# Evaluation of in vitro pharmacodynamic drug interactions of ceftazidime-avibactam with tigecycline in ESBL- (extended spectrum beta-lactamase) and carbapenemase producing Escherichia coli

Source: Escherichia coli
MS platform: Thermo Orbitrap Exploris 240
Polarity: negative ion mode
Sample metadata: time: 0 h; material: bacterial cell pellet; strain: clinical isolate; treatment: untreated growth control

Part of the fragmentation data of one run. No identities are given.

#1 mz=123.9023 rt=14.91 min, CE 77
productMz: [123.9022, 94.0302, 50.7634]
rel: [999, 124, 99]

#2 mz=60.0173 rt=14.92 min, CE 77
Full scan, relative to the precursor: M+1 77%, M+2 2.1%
productMz: [60.0173]
rel: [999]

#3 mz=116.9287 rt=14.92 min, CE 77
productMz: [116.9288, 99.9259, 73.0295]
rel: [999, 414, 127]

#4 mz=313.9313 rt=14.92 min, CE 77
productMz: [61.9885, 69.7174]
rel: [999, 170]

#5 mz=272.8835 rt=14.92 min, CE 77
productMz: [116.9289, 99.9261, 59.3263, 119.7519, 60.8347, 89.4820, 51.3644, 56.4321, 218.6161, 118.0056]
rel: [999, 397, 85, 80, 80, 79, 76, 75, 74, 72]

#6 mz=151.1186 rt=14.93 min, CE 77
productMz: [151.1186, 66.6789, 40.3539, 64.0939]
rel: [999, 30, 30, 29]

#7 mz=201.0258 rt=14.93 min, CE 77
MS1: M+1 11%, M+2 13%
productMz: [59.0139, 157.0360, 82.9527, 96.2260]
rel: [999, 65, 50, 47]

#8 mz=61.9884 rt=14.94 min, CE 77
productMz: [61.9885, 45.9935]
rel: [999, 66]

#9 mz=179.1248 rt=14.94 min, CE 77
productMz: [136.1001, 78.9593, 125.8605, 124.1135, 54.0029]
rel: [999, 193, 182, 159, 153]

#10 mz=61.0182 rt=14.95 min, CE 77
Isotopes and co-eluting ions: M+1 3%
productMz: [61.0182]
rel: [999]

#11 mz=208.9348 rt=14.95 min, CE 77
productMz: [151.1184, 137.3562, 68.6498, 49.0164, 129.3397, 80.3460]
rel: [999, 700, 665, 664, 649, 621]

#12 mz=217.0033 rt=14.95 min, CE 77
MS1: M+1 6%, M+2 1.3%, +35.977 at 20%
productMz: [59.0139, 174.9925, 81.0705, 69.0275]
rel: [999, 316, 59, 46]

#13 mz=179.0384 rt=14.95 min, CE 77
productMz: [136.0997, 96.9694, 78.9596, 142.1698]
rel: [999, 233, 163, 157]

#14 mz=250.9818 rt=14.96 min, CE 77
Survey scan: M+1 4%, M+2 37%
productMz: [218.5638, 123.7540, 94.9640, 106.2252, 52.7943, 180.2333, 214.4887]
rel: [999, 961, 924, 923, 889, 865, 846]

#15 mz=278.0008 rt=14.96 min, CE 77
productMz: [94.1397, 205.4243, 163.6980, 101.9993, 78.3576, 75.7001, 58.3262]
rel: [999, 979, 897, 831, 830, 819, 793]

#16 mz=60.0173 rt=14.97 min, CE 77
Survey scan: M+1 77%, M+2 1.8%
productMz: [60.0173]
rel: [999]

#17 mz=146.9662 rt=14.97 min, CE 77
productMz: [61.9885]
rel: [999]

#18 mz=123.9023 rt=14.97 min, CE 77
productMz: [123.9022, 85.7503, 119.3402, 120.0019, 119.6286, 59.8454]
rel: [999, 98, 96, 94, 89, 84]

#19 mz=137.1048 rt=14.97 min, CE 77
productMz: [137.1047, 119.0170, 94.9809, 99.9261, 64.9209]
rel: [999, 189, 183, 176, 119]

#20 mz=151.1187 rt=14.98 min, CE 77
productMz: [151.1185, 120.3260, 47.7439, 87.7102, 53.7376, 148.8848, 122.7196]
rel: [999, 41, 38, 36, 35, 33, 30]

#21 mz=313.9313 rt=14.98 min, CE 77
productMz: [61.9885, 198.5551, 116.3657, 56.7448]
rel: [999, 170, 168, 164]

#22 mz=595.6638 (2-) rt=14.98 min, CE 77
productMz: [158.9256, 761.0482, 272.9578, 335.9921, 233.1288, 135.4525, 327.6263, 143.3936]
rel: [999, 705, 700, 587, 504, 494, 493, 483]

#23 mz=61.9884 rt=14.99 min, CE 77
productMz: [61.9885, 45.9935]
rel: [999, 65]

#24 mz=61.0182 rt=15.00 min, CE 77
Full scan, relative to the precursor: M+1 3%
productMz: [61.0182]
rel: [999]

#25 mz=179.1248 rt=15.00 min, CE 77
productMz: [136.0990, 56.6977, 45.2705, 74.3303]
rel: [999, 195, 189, 183]

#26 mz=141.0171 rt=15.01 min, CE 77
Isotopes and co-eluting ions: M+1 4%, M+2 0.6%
productMz: [59.0139]
rel: [999]

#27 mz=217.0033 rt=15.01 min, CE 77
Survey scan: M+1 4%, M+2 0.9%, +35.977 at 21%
productMz: [59.0139, 174.9927, 217.0039, 120.9600, 83.8975]
rel: [999, 307, 58, 51, 49]

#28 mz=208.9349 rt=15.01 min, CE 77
productMz: [129.3092, 145.3220, 81.4615, 107.1483, 181.3629, 49.7332, 74.0030, 46.7919]
rel: [999, 948, 935, 892, 859, 836, 823, 810]

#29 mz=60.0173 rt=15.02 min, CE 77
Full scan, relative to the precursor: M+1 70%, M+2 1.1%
productMz: [60.0173]
rel: [999]

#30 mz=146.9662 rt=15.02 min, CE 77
productMz: [61.9885, 45.9936]
rel: [999, 53]
